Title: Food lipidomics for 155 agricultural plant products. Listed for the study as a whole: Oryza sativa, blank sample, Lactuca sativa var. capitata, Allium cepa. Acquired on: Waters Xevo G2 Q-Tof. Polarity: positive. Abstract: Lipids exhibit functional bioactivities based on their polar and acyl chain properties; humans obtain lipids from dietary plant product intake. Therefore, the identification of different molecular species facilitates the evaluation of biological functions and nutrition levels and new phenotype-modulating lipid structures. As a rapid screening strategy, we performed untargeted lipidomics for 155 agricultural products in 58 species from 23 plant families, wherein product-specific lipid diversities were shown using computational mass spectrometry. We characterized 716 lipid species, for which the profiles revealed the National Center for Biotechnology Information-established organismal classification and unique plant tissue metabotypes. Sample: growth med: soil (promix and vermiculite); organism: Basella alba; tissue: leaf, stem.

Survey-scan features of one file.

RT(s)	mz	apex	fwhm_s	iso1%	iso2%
347	687.636	7.1e2	10	-	-
347	861.630	5.5e2	13	-	-
348	1021.787	8.8e2	12	-	-
348	955.632	8.4e2	10	-	-
348	886.632	5.6e2	7	-	-
348	896.529	4.7e2	9	-	-
348	1000.776	4.3e2	15	-	-
348	840.624	3.9e2	6	-	-
349	1004.765	1.5e3	11	100	-
349	785.677	4.5e2	5	-	-
349	705.617	3.6e2	16	-	-
351	1055.804	5.5e2	14	-	-
351	991.616	5.5e2	7	-	-
351	716.516	4.6e2	13	-	-
351	757.578	3.6e2	16	-	-
351	784.674	3.2e2	17	-	-
353	1057.731	7.5e2	10	-	-
353	689.499	7.1e2	75	-	-
353	114.090	5.8e2	29	-	-
353	872.736	5.7e2	8	-	-
353	899.668	3.7e2	27	-	-
354	835.644	1.5e3	5	37	-
354	886.648	1.4e3	25	70	-
354	579.538	1.3e3	6	-	-
354	712.481	9.3e2	11	39	-
354	149.020	8.1e2	13	-	-
354	339.291	7.8e2	9	-	-
354	875.635	7.3e2	9	-	-
354	924.732	7.0e2	9	-	-
354	903.563	7.0e2	11	-	-
354	392.289	6.1e2	29	-	-
354	425.291	5.2e2	10	-	-
354	139.124	4.1e2	10	-	-
356	682.630	1.5e3	7	-	-
356	128.108	6.6e2	30	-	-
356	954.750	5.8e2	13	-	-
356	892.528	4.0e2	15	-	-
356	716.498	3.8e2	19	-	-
358	688.489	1.6e3	24	-	-
358	552.407	8.6e2	13	-	-
358	896.541	4.0e2	26	-	-
358	125.108	3.3e2	17	-	-
360	1022.803	1.2e3	15	-	-
360	785.582	1.2e3	20	-	-
360	997.792	8.8e2	10	-	-
360	658.582	6.7e2	8	-	-
360	780.560	6.7e2	15	-	-
360	611.480	6.4e2	12	-	-
360	397.377	6.4e2	7	-	-
360	821.670	5.6e2	14	-	-
360	691.504	4.6e2	13	-	-
360	392.277	3.5e2	31	-	-
362	589.517	1.3e3	8	-	-
362	898.659	8.7e2	30	-	-
362	383.349	8.6e2	12	-	-
362	780.548	7.0e2	26	-	-
362	789.619	5.2e2	42	-	-
362	410.379	4.7e2	12	-	-
364	749.619	1.4e3	10	-	-
364	1028.777	1.2e3	12	52	-
364	825.694	1.1e3	8	-	-
364	575.496	9.0e2	13	-	-
364	796.658	6.6e2	18	-	-
366	690.507	1.4e3	70	-	-
366	363.267	1.1e3	14	-	-
366	824.670	8.9e2	12	-	-
366	383.275	4.0e2	14	-	-
366	698.673	3.2e2	14	-	-
368	593.275	1.4e3	10	-	-
368	785.660	1.3e3	16	-	-
368	976.763	7.1e2	14	-	-
368	908.519	4.1e2	52	-	-
368	873.039	3.5e2	8	-	-
370	876.666	4.8e2	26	-	-
370	419.294	4.5e2	16	-	-
372	897.719	1.0e3	12	-	-
372	839.662	7.4e2	20	-	-
372	171.147	6.3e2	22	-	-
372	783.555	5.9e2	31	-	-
372	1056.806	5.1e2	16	-	-
372	114.092	3.6e2	16	-	-
372	875.729	3.5e2	10	-	-
374	888.661	6.8e2	12	-	-
374	978.779	4.8e2	8	-	-
374	876.650	4.7e2	16	-	-
374	207.161	3.6e2	29	-	-
376	882.682	1.5e3	15	34	-
376	889.679	1.2e3	16	-	-
376	690.493	1.1e3	20	-	-
376	788.598	9.5e2	22	-	-
376	785.600	8.8e2	30	-	-
376	712.490	8.7e2	37	-	-
376	895.527	8.2e2	16	-	-
378	688.493	1.7e3	35	-	-
378	955.751	7.3e2	10	-	-
378	203.177	3.9e2	15	-	-
378	279.159	3.2e2	16	-	-
380	1063.805	1.6e3	10	-	-
380	756.549	8.7e2	31	31	-
380	710.471	5.9e2	46	-	-
380	128.105	5.8e2	26	-	-
380	956.773	5.8e2	10	-	-
380	926.769	3.7e2	10	-	-
382	714.498	8.4e2	33	-	-
382	1000.802	4.7e2	10	-	-
382	1460.990	3.7e2	15	-	-
382	890.711	3.6e2	17	-	-
384	748.621	1.2e3	8	-	-
384	785.587	9.0e2	13	-	-
386	787.597	8.4e2	25	-	-
386	907.527	5.4e2	35	-	-
386	551.418	5.4e2	27	-	-
388	535.426	1.3e3	24	-	-
388	714.509	9.1e2	9	-	-
390	782.571	1.3e3	14	-	-
390	820.701	9.6e2	7	-	-
390	716.520	6.2e2	37	-	-
390	757.567	4.5e2	11	-	-
390	139.123	4.4e2	13	-	-
390	929.761	3.9e2	26	-	-
391	749.620	8.8e2	14	60	-
391	868.675	8.1e2	13	-	-
393	891.692	1.6e3	7	-	-
393	869.690	9.7e2	7	-	-
393	900.752	9.6e2	8	-	-
393	816.661	8.7e2	10	-	-
393	188.959	7.4e2	38	-	-
393	889.753	7.3e2	10	-	-
393	556.442	3.9e2	11	-	-
393	930.746	3.7e2	15	-	-
393	909.527	3.5e2	11	-	-
395	958.770	8.5e2	8	-	-
395	410.376	7.7e2	5	-	-
395	931.761	5.9e2	16	33	-
395	780.569	5.3e2	11	-	-
395	785.670	4.0e2	6	-	-
395	956.763	3.4e2	10	-	-
395	951.594	3.2e2	18	73	-
396	758.566	1.6e3	36	-	-
396	1081.787	1.2e3	6	93	-
396	983.767	7.6e2	9	-	-
396	1033.833	6.7e2	14	-	-
396	929.796	3.6e2	10	-	-
396	888.657	3.3e2	13	-	-
397	1463.979	1.4e3	15	-	-
397	714.499	7.7e2	7	-	-
397	691.499	5.9e2	19	-	-
397	824.673	5.6e2	8	-	-
397	823.641	5.4e2	9	-	-
397	968.790	4.1e2	11	-	-
397	843.704	3.6e2	6	-	-
397	892.538	3.4e2	9	-	-
399	902.671	6.9e2	7	-	-
399	279.158	4.6e2	13	-	-
399	954.766	4.4e2	10	-	-
399	188.963	4.1e2	10	-	-
399	1005.745	3.5e2	5	-	-
399	816.634	3.4e2	17	-	-
400	959.809	6.4e2	7	-	-
400	848.701	5.8e2	7	-	-
400	784.661	5.2e2	4	-	-
400	1034.829	4.3e2	6	-	-
400	671.462	3.8e2	8	-	-
400	1445.929	3.5e2	8	-	-
401	708.675	1.1e3	8	-	-
401	1174.885	7.2e2	3	-	-
401	761.583	6.7e2	6	-	-
401	929.623	5.7e2	6	-	-
401	892.766	5.3e2	4	-	-
401	170.129	1.2e3	48	-	-
401	875.712	9.3e2	6	-	-
401	930.768	7.3e2	3	-	-
401	689.482	5.6e2	17	-	-
401	984.788	3.8e2	13	-	-
402	893.547	1.5e3	14	-	-
402	1462.966	1.3e3	9	-	-
402	917.704	1.2e3	7	74	-
402	1058.825	1.2e3	10	67	-
402	894.529	7.1e2	5	-	-
402	910.713	6.5e2	8	-	-
402	927.777	6.2e2	7	-	-
402	953.765	6.2e2	6	-	-
402	535.516	6.0e2	5	-	-
402	759.545	5.1e2	15	-	-
402	933.672	3.8e2	6	-	-
402	928.765	3.6e2	5	-	-
402	715.515	3.3e2	11	-	-
403	955.809	1.6e3	5	27	-
403	188.957	1.0e3	16	-	-
403	1031.782	9.3e2	6	91	-
403	940.784	8.3e2	8	-	-
403	874.640	6.9e2	7	73	-
403	733.665	6.7e2	5	-	-
403	129.103	5.6e2	7	-	-
403	923.749	5.5e2	9	-	-
403	882.703	5.4e2	11	-	-
403	535.509	5.4e2	13	-	-
403	842.644	4.9e2	8	-	-
403	982.782	3.8e2	8	-	-
403	125.108	3.1e2	36	-	-
